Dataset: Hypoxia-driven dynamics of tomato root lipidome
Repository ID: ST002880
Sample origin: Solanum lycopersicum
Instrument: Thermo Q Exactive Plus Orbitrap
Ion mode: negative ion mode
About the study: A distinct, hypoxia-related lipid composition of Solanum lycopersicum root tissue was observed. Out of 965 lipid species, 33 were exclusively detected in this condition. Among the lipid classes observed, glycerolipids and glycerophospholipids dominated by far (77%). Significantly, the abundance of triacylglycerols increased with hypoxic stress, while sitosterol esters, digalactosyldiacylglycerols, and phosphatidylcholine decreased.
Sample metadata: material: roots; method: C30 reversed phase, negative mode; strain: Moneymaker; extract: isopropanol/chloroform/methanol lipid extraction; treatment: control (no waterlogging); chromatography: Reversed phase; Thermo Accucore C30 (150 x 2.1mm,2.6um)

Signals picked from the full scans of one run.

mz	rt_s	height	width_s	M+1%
212.849	780	6.2e4	8	-
483.279	780	6.2e4	10	-
136.890	781	3.1e5	10	-
135.894	781	1.2e5	10	-
845.428	783	3.4e5	16	61
843.433	783	7.4e4	17	-
112.998	783	6.1e4	20	-
838.434	784	1.0e5	17	50
797.615	786	6.0e4	9	49
561.524	787	1.5e5	10	34
886.440	787	8.3e4	16	-
577.447	788	9.6e4	10	38
852.576	788	9.1e4	14	-
384.263	788	7.5e4	69	-
831.531	789	1.2e5	5	42
760.558	790	1.8e5	11	44
887.439	790	1.1e5	14	57
739.160	791	7.5e4	14	46
842.428	793	1.0e5	17	-
112.998	793	6.9e4	5	-
767.531	794	8.2e4	13	41
812.419	794	5.9e4	16	67
598.506	795	4.1e5	11	45
113.925	797	4.7e5	6	-
595.422	797	2.0e5	12	33
666.494	797	9.2e4	8	-
113.024	797	7.6e4	8	-
752.536	797	6.9e4	11	-
756.519	799	4.5e5	11	35
405.338	799	3.1e5	14	38
771.519	799	1.4e5	12	-
193.931	799	6.6e4	42	-
596.490	800	3.1e5	14	38
710.467	800	3.1e5	10	46
664.478	800	1.4e5	10	30
112.980	800	1.2e5	21	-
115.878	800	8.0e4	20	-
768.518	800	6.6e4	10	-
231.931	802	2.1e5	41	-
707.487	804	1.9e5	13	51
835.559	807	2.0e5	13	43
824.546	807	8.0e4	13	42
859.535	808	3.7e5	13	46
756.563	808	1.1e5	11	45
779.531	810	6.7e4	6	-
973.611	812	6.6e5	11	51
776.545	812	3.1e5	13	45
798.529	812	2.3e5	16	59
112.945	812	1.7e5	27	-
130.928	813	3.5e5	24	-
683.466	813	3.3e5	24	45
112.988	813	1.2e5	36	-
680.488	813	9.4e4	13	-
100.925	815	3.6e5	19	-
112.980	815	1.8e5	27	-
118.935	815	1.5e5	27	-
128.927	815	1.0e5	44	-
127.039	815	9.6e4	34	-
772.514	816	6.4e5	13	46
840.471	816	7.8e4	11	-
164.895	816	6.2e4	21	-
130.928	818	3.1e5	14	-
739.541	818	2.3e5	14	-
112.946	818	1.5e5	8	-
786.574	818	1.5e5	14	44
781.548	818	1.4e5	10	37
158.968	818	1.3e5	40	-
158.911	818	1.1e5	8	-
181.086	818	1.1e5	55	-
113.024	818	9.2e4	19	-
160.990	818	8.6e4	42	-
873.550	818	7.9e4	11	49
116.886	818	7.8e4	26	-
228.906	818	7.7e4	24	-
112.998	818	6.8e4	46	-
190.921	818	6.0e4	22	-
793.515	820	5.3e5	14	53
597.189	820	1.3e5	27	-
341.857	820	1.0e5	26	-
274.896	820	8.2e4	18	-
116.969	820	7.3e4	13	-
483.196	820	6.6e4	21	-
709.482	820	6.4e4	27	-
144.916	820	5.9e4	16	-
114.933	821	5.6e5	21	-
764.524	821	2.7e5	11	46
115.915	821	1.3e5	24	-
342.855	821	1.3e5	23	-
653.511	821	8.3e4	13	42
999.627	821	8.3e4	13	-
112.990	821	7.6e4	31	-
629.127	821	6.2e4	21	-
116.923	821	6.2e4	21	-
200.851	821	6.0e4	14	-
142.928	823	5.3e5	22	-
189.920	823	4.3e5	27	-
784.514	823	2.9e5	11	55
199.850	823	2.3e5	19	-
303.899	823	2.1e5	19	28
226.978	823	1.9e5	19	-
